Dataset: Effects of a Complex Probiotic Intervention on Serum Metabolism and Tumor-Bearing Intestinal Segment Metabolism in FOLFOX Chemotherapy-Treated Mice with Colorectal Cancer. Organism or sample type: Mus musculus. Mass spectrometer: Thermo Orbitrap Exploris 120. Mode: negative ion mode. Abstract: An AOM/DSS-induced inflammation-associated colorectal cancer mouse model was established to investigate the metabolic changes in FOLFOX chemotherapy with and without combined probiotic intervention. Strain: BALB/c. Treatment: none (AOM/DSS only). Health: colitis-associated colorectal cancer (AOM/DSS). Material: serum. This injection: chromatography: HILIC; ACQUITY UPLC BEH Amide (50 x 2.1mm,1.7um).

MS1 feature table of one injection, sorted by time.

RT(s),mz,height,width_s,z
224,125.900,6.3e4,4,-
224,87.008,6.3e4,3,-
224,481.007,6.3e4,4,-
224,586.085,6.1e4,4,-
224,487.177,6.1e4,4,-
224,218.139,5.8e4,3,-
224,562.124,5.7e4,3,-
224,843.187,5.3e4,3,-
224,115.040,5.3e4,4,-
224,506.149,5.2e4,4,-
224,283.256,5.2e4,12,-
224,173.092,5.2e4,4,-
224,163.024,4.4e4,4,-
224,109.040,3.9e4,3,-
224,130.050,3.8e4,4,-
224,116.035,3.7e4,4,-
224,75.008,3.6e4,4,-
224,202.071,3.6e4,3,-
224,142.998,3.6e4,5,-
224,588.151,3.6e4,4,-
224,166.983,3.5e4,7,-
224,105.019,3.4e4,4,-
224,173.009,3.4e4,4,-
224,129.055,3.0e4,6,-
224,164.071,3.0e4,4,-
224,160.061,2.5e4,6,-
224,177.040,2.4e4,6,-
224,311.295,2.3e4,17,-
224,111.000,2.3e4,5,-
224,110.024,2.2e4,4,-
224,137.024,2.2e4,5,-
224,222.069,2.2e4,7,-
225,89.024,1.6e6,4,1
225,573.218,1.3e6,3,-
225,171.006,1.2e6,3,-
225,318.095,1.2e6,3,-
225,73.029,1.0e6,2,1
225,302.100,8.9e5,3,1
225,256.094,8.9e5,3,-
225,402.163,8.3e5,3,1
